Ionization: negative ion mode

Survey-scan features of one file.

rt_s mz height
213 625.156 1.7e1
213 530.036 1.7e1
214 455.099 4.4e1
214 680.223 1.4e1
214 611.144 1.1e1
214 464.046 1.6e1
215 116.931 2.8e1
215 552.137 2.3e1
215 323.145 2.2e1
215 489.012 3.3e0
215 145.935 7.0e0
215 1377.498 6.1e0
215 100.935 5.1e0
217 103.918 1.0e1
217 229.017 6.1e0
217 116.927 2.1e1
217 134.866 5.7e0
217 117.927 5.1e0
218 449.061 2.1e1
218 786.166 5.1e0
218 134.992 9.1e0
218 165.907 6.1e0
219 449.054 1.6e1
219 448.060 2.4e1
219 162.898 5.1e0
220 102.952 2.3e1
220 343.056 9.7e0
221 684.268 1.9e1
221 299.087 3.1e1
221 205.050 1.3e1
221 582.189 6.1e0
222 178.975 5.9e0
222 225.081 1.5e1
222 162.978 1.2e1
224 183.015 1.8e1
224 162.988 7.1e0
224 763.177 3.5e1
224 795.146 1.5e1
225 803.205 3.0e1
225 809.195 2.1e1
225 502.132 1.5e1
225 438.134 1.0e1
225 858.170 2.8e1
225 794.152 1.8e1
225 1136.295 1.4e1
225 917.307 1.2e1
225 855.174 1.0e1
226 1087.317 2.5e1
226 1153.301 1.9e1
226 134.990 1.3e1
227 103.922 9.1e0
228 102.952 1.5e1
229 327.128 2.5e1
230 1341.335 1.3e1
230 115.922 1.1e1
230 277.076 3.1e1
231 756.166 3.8e1
231 869.191 3.6e1
231 535.044 2.6e1
231 261.100 9.5e0
231 485.049 4.2e1
231 484.044 3.7e1
231 827.175 3.3e1
231 193.054 2.6e1
231 448.044 1.2e1
232 611.170 1.3e1
232 499.090 6.3e0
232 419.137 4.1e1
233 594.154 4.5e1
233 521.183 3.2e1
234 567.063 1.7e1
235 532.129 2.9e1
235 146.942 6.9e0
235 577.992 2.6e1
235 713.100 1.3e1
236 957.158 4.2e1
236 527.061 2.5e1
236 692.923 1.3e1
236 811.289 7.2e0
236 1019.094 5.1e0
236 492.100 3.8e1
236 508.133 3.2e1
237 579.991 1.0e1
237 193.051 3.0e1
237 390.130 2.6e1
238 341.110 2.4e1
238 208.041 1.4e1
238 536.003 3.3e1
238 771.224 2.9e1
238 523.200 1.3e1
239 456.083 1.2e1
239 721.143 8.7e0
239 450.065 8.1e0
239 734.165 4.5e1
239 719.228 1.3e1
239 649.169 9.1e0
240 209.049 3.3e1
240 121.032 1.5e1
240 648.103 1.3e1
241 828.329 3.6e1
241 841.322 3.3e1
241 813.330 2.0e1
241 183.016 1.6e1
241 372.047 1.6e1
242 153.094 4.3e1
242 815.247 2.7e1
242 811.303 2.5e1
242 843.300 1.6e1
242 669.208 1.6e1
242 492.117 4.2e1
242 975.381 3.3e1
242 879.355 3.1e1
242 475.180 2.2e1
243 390.140 2.8e1
243 468.012 2.8e1
243 546.139 9.9e0
243 607.190 8.1e0
244 487.124 2.7e1
244 879.337 3.7e1
245 179.060 2.0e1
246 174.877 8.1e0
246 565.192 8.1e0
246 735.149 1.3e1
247 134.988 9.1e0
247 683.265 2.5e1
247 411.168 1.8e1
247 796.116 4.1e0
248 667.188 3.6e1
248 757.231 2.1e1
248 183.017 1.9e1
248 593.187 1.2e1
249 675.125 2.2e1
249 739.185 8.9e0
249 827.276 3.4e1
249 1361.326 1.0e1
250 1344.342 2.9e1
250 959.389 1.9e1
250 102.950 1.9e1
250 696.618 1.5e1
250 991.369 1.0e1
250 1298.365 9.1e0
250 118.992 7.1e0
250 674.626 1.7e1
250 205.051 1.3e1
251 389.134 3.1e1
251 660.128 1.9e1
251 117.931 1.0e1
252 164.047 2.6e1
252 1371.377 1.7e1
252 134.991 6.6e0
252 149.025 2.9e1
252 163.043 2.8e1
252 133.017 2.4e1
252 158.899 3.0e0
253 208.041 1.7e1
253 769.205 3.9e1
253 438.182 3.8e1
253 164.051 1.6e1
253 579.208 1.2e1
255 855.280 7.1e0
255 389.129 3.4e1
255 797.294 1.3e1
256 385.120 4.3e1
256 116.931 4.4e1
256 613.219 3.0e1
256 103.924 7.0e0
256 101.941 4.1e0
257 421.052 3.5e1
257 431.198 3.7e1
257 113.026 1.9e1
257 492.106 1.5e1
257 183.017 1.4e1
257 761.317 4.1e0
258 335.048 3.4e1
258 101.026 3.0e1
258 530.117 1.5e1
258 1249.317 4.2e1
258 657.180 2.4e1
258 413.102 1.6e1
260 797.244 5.6e0
261 481.045 7.1e0
261 210.955 4.1e0
261 616.184 3.0e0
261 777.259 2.2e1
261 134.987 1.1e1
262 825.254 3.9e1
262 943.359 3.3e1
262 447.062 9.1e0
262 116.928 3.9e1
262 102.949 1.9e1
263 441.286 2.7e1
263 715.233 7.1e0
263 494.090 3.5e1
263 611.192 3.1e1
263 103.920 1.1e1
264 898.173 6.1e0
264 217.869 5.1e0
265 178.980 1.0e1
265 767.191 6.1e0
265 125.875 6.1e0
